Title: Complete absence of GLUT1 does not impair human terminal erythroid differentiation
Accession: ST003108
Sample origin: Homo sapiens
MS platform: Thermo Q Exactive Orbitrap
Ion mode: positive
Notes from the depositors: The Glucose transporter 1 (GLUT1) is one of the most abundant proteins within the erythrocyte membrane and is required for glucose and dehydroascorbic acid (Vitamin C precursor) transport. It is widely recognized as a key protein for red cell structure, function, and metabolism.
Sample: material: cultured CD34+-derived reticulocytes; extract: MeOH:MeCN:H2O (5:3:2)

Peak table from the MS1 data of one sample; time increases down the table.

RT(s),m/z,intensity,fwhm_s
224,362.9257,2.4e5,2
224,312.1926,2.3e5,2
224,430.9131,2.1e5,1
224,353.2190,2.0e5,2
224,189.1133,1.9e5,2
224,242.9252,1.8e5,2
224,105.9542,1.8e5,2
224,173.2011,1.7e5,2
224,955.5681,1.6e5,3
224,330.2031,1.5e5,2
224,206.1399,1.4e5,2
224,133.9599,1.2e5,2
224,128.1434,1.1e5,2
224,289.1767,1.1e5,2
224,112.1124,1.1e5,5
224,88.1127,1.1e5,3
224,352.8969,1.0e5,2
224,420.8842,9.6e4,1
224,194.1174,9.6e4,2
224,288.1927,9.5e4,2
224,764.5212,9.5e4,9
224,252.8759,9.5e4,2
224,294.9385,8.7e4,2
224,498.9004,8.6e4,1
224,116.1436,7.1e4,2
224,150.1276,7.0e4,3
224,171.1854,7.0e4,3
224,207.1239,6.6e4,2
224,232.8963,6.6e4,1
224,166.0974,6.4e4,3
224,702.2123,6.2e4,3
224,178.1224,6.1e4,2
224,248.1634,5.7e4,2
224,320.8632,5.5e4,2
224,125.0711,5.5e4,11
224,488.8716,5.4e4,1
224,122.0966,5.3e4,2
224,148.0868,5.2e4,2
224,106.9510,5.2e4,2
224,566.8878,5.1e4,1
224,786.5032,4.8e4,8
224,148.9352,4.8e4,3
224,850.5522,4.8e4,3
224,158.1539,4.7e4,3
224,96.9223,4.5e4,2
224,242.8473,4.0e4,2
224,422.8809,3.6e4,1
224,208.8907,3.5e4,3
224,174.9379,3.5e4,1
224,295.1663,3.5e4,2
224,410.8555,3.4e4,2
224,86.0971,3.3e4,2
224,182.1902,3.3e4,2
224,354.8938,3.2e4,2
224,148.0966,3.1e4,2
224,254.1396,3.0e4,1
224,194.1538,3.0e4,1
224,661.9582,2.9e4,2
224,136.1120,2.7e4,2
224,155.1541,2.7e4,2
224,270.9773,2.6e4,2
224,808.4853,2.4e4,8
224,177.1133,2.4e4,2
224,70.0660,2.4e4,3
224,172.0941,2.3e4,2
224,342.8682,2.3e4,2
224,185.8888,2.2e4,2
224,147.9773,2.1e4,2
224,900.5666,1.9e4,2
224,125.0822,1.9e4,2
224,344.8654,1.8e4,2
224,182.1174,1.7e4,2
224,412.8525,1.6e4,2
224,108.0811,1.5e4,2
224,164.1434,1.5e4,3
224,127.0867,1.5e4,3
224,244.8444,1.3e4,2
224,918.5396,1.3e4,2
224,98.9192,1.3e4,3
224,135.0665,1.2e4,11
224,315.1672,1.1e4,5
224,141.1385,1.1e4,2
225,249.9149,1.8e5,2
225,115.5739,1.0e5,5
225,117.1389,9.1e4,2
225,317.9023,8.8e4,1
225,277.9097,8.5e4,1
225,271.1662,7.3e4,2
225,222.1123,7.0e4,2
225,224.1279,6.8e4,2
225,413.8843,5.4e4,1
225,659.4804,5.3e4,3
225,345.8971,5.3e4,1
225,72.0816,2.5e4,3
225,790.5357,2.3e4,8
225,306.8943,2.4e5,1
225,810.5996,1.9e5,25
225,238.9070,1.6e5,1
225,786.5990,9.7e4,5
225,466.3288,3.5e4,2
225,173.0671,2.0e5,2
225,316.8497,7.8e4,4
225,128.0194,5.3e4,2
226,166.9882,2.0e5,2
226,94.5472,1.9e5,3
226,228.0072,1.5e5,5
226,182.0220,1.2e5,4
226,255.9385,1.1e5,5
226,83.0381,9.6e4,4
226,354.9313,9.4e4,6
226,169.0457,9.0e4,4
226,295.8810,8.9e4,2
226,153.0327,8.7e4,2
226,190.9781,8.2e4,6
226,336.9075,7.9e4,2
226,273.9164,7.3e4,1
226,302.8971,7.3e4,3
226,252.8583,7.2e4,2
226,296.9651,7.1e4,2
226,144.9884,6.0e4,5
226,184.0176,4.6e4,1
226,127.9678,2.2e5,5
226,122.5473,2.0e5,3
226,74.0330,1.8e5,5
226,133.5300,1.4e5,3
226,315.9287,9.9e4,4
226,74.0342,9.0e4,7
226,184.0015,8.9e4,6
226,133.0330,8.3e4,4
226,187.9808,7.0e4,3
226,141.9990,6.0e4,3
226,114.9803,4.6e4,3
226,248.8623,1.6e5,7
226,102.9547,1.2e5,4
226,147.9519,1.2e5,5
226,108.5232,1.1e5,5
226,131.0216,1.1e5,6
226,137.9227,9.8e4,8
226,97.9329,7.8e4,8
226,857.4678,7.8e4,2
226,128.9575,6.7e4,3
226,250.8575,6.5e4,4
226,103.0508,6.1e4,2
227,74.5313,1.8e5,5
227,478.3287,1.6e5,4
227,239.1057,1.5e5,4
227,714.7242,1.4e5,4
227,74.9383,9.5e4,21
227,524.3703,9.4e4,5
227,146.1650,9.4e4,4
227,130.9604,7.9e4,3
227,432.7630,7.0e4,5
227,166.9906,2.4e5,2
227,160.9834,2.2e5,6
227,151.9797,2.1e5,4
227,84.9603,2.1e5,5
227,178.9492,2.1e5,6
227,407.7560,2.0e5,4
227,178.0060,2.0e5,5
227,203.0215,2.0e5,4
227,101.0120,1.9e5,4
227,166.9542,1.8e5,5
227,84.9952,1.7e5,3
227,217.9791,1.7e5,5
227,191.0143,1.6e5,3
227,202.9959,1.6e5,3
227,144.9567,1.6e5,6
227,166.9986,1.5e5,4
227,114.9566,1.5e5,4
227,135.9254,1.5e5,7
227,82.0145,1.4e5,7
227,99.9696,1.4e5,5
227,83.5365,1.3e5,6
227,224.9876,1.3e5,6
227,198.0170,1.3e5,4
227,101.0105,1.3e5,4
227,147.9933,1.3e5,5
227,204.0201,1.3e5,3
227,324.8824,1.3e5,4
227,138.9566,1.2e5,5
227,102.5089,1.2e5,6
227,271.8939,1.2e5,4
227,172.9905,1.2e5,3
227,181.9775,1.1e5,3
227,93.0057,1.0e5,2
227,164.9907,1.0e5,5
227,109.9619,1.0e5,3
227,274.9022,9.4e4,2
227,183.9617,9.3e4,7
227,71.9910,9.2e4,5
227,382.2709,9.2e4,5
227,180.0064,9.2e4,6
227,221.9936,9.0e4,6
227,114.5185,8.7e4,4
227,104.0307,8.5e4,6
227,184.0731,8.0e4,5
227,812.5430,7.9e4,2
227,142.9804,7.5e4,4
227,308.0905,7.5e4,2
227,168.9866,7.2e4,2
